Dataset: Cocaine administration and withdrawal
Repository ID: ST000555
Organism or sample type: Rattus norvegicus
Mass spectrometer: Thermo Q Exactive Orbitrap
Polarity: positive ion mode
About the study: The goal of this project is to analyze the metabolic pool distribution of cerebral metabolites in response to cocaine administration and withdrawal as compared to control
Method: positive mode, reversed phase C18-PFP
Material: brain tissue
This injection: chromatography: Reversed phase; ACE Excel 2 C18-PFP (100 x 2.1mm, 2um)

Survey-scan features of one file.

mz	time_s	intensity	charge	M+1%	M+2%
255.1	322	9.7e4	-	-	-
237.2	322	8.8e4	-	-	-
564.2	322	8.5e4	-	-	-
497.2	322	7.9e4	-	-	-
470.0	322	6.9e4	-	-	-
536.3	322	6.9e4	-	-	-
501.3	322	6.8e4	-	-	-
228.4	322	6.3e4	-	-	-
548.3	322	5.9e4	-	-	-
549.1	322	4.9e4	-	-	-
500.2	322	4.7e4	-	-	-
461.2	322	4.4e4	-	-	-
253.2	322	4.4e4	-	-	-
537.4	322	4.4e4	-	-	-
513.5	322	3.8e4	-	-	-
887.3	322	3.3e4	-	-	-
514.6	322	3.3e4	-	-	-
615.3	322	3.3e4	-	-	-
888.6	322	3.0e4	-	-	-
472.6	322	2.8e4	-	-	-
517.5	322	2.7e4	-	-	-
518.4	322	5.3e4	1	39	-
498.3	322	4.6e4	-	-	-
229.2	322	2.7e4	-	-	-
371.6	323	4.3e4	-	-	-
476.3	323	3.2e4	-	-	-
541.3	323	2.9e4	-	-	-
200.2	323	4.6e4	-	-	-
367.6	323	3.0e4	-	-	-
494.3	324	1.1e5	1	36	-
368.3	324	5.5e4	-	-	-
373.3	324	4.9e4	-	-	-
516.3	324	4.5e4	-	-	-
681.2	324	4.2e4	1	36	-
302.1	324	3.2e4	-	-	-
474.3	324	3.1e4	-	-	-
602.3	324	2.9e4	-	-	-
689.8	324	4.4e4	-	-	-
664.4	324	3.8e4	-	-	-
318.2	325	6.9e4	-	-	-
663.4	325	4.3e4	-	-	-
766.4	325	2.9e4	-	-	-
714.3	325	7.6e4	1	51	-
719.4	325	6.5e4	1	40	-
640.3	325	5.2e4	-	-	-
680.4	325	4.7e4	-	-	-
684.4	325	4.3e4	1	49	-
319.2	325	3.6e4	-	-	-
723.5	325	3.2e4	-	-	-
640.9	325	2.7e4	-	-	-
544.4	326	1.2e5	1	38	-
679.5	326	5.8e4	-	-	-
678.5	326	5.2e4	-	-	-
547.4	326	5.1e4	-	-	-
586.4	326	4.8e4	-	-	-
633.7	326	4.1e4	-	-	-
283.1	326	4.1e4	-	-	-
722.4	326	4.0e4	-	-	-
669.1	326	3.9e4	-	-	-
683.5	326	3.8e4	-	-	-
674.4	326	3.5e4	1	54	-
499.4	326	3.4e4	-	-	-
568.5	326	2.9e4	-	-	-
727.6	326	2.9e4	1	69	-
677.6	326	2.8e4	-	-	-
552.5	326	2.7e4	-	-	-
630.3	326	2.7e4	-	-	-
502.4	326	1.2e5	1	44	-
590.4	326	9.4e4	1	61	-
546.5	326	8.1e4	-	-	-
760.4	326	7.1e4	1	51	-
639.4	326	7.0e4	-	-	-
419.4	326	6.9e4	1	32	-
459.4	326	6.3e4	1	29	-
458.4	326	5.4e4	-	-	-
414.3	326	5.3e4	-	-	-
415.4	326	5.2e4	-	-	-
464.6	326	3.8e4	1	45	-
278.3	326	3.7e4	-	-	-
366.2	326	3.5e4	-	-	-
410.3	326	2.9e4	-	-	-
239.2	326	2.8e4	-	-	-
344.2	326	2.8e4	-	-	-
601.4	326	2.7e4	-	-	-
557.5	326	2.7e4	-	-	-
546.3	326	8.6e4	-	-	-
520.5	326	7.8e4	-	-	-
463.5	326	7.5e4	-	-	-
593.6	326	3.6e4	-	-	-
678.1	326	3.1e4	-	-	-
653.7	326	3.1e4	-	-	-
399.4	327	1.0e5	1	28	-
478.3	327	8.0e4	1	49	-
607.5	327	6.1e4	-	-	-
605.6	327	8.6e4	1	63	-
533.2	327	4.2e4	1	55	-
268.2	327	3.6e4	-	-	-
584.3	327	2.8e4	-	-	-
393.4	327	2.8e4	-	-	-
550.1	327	2.8e4	-	-	-
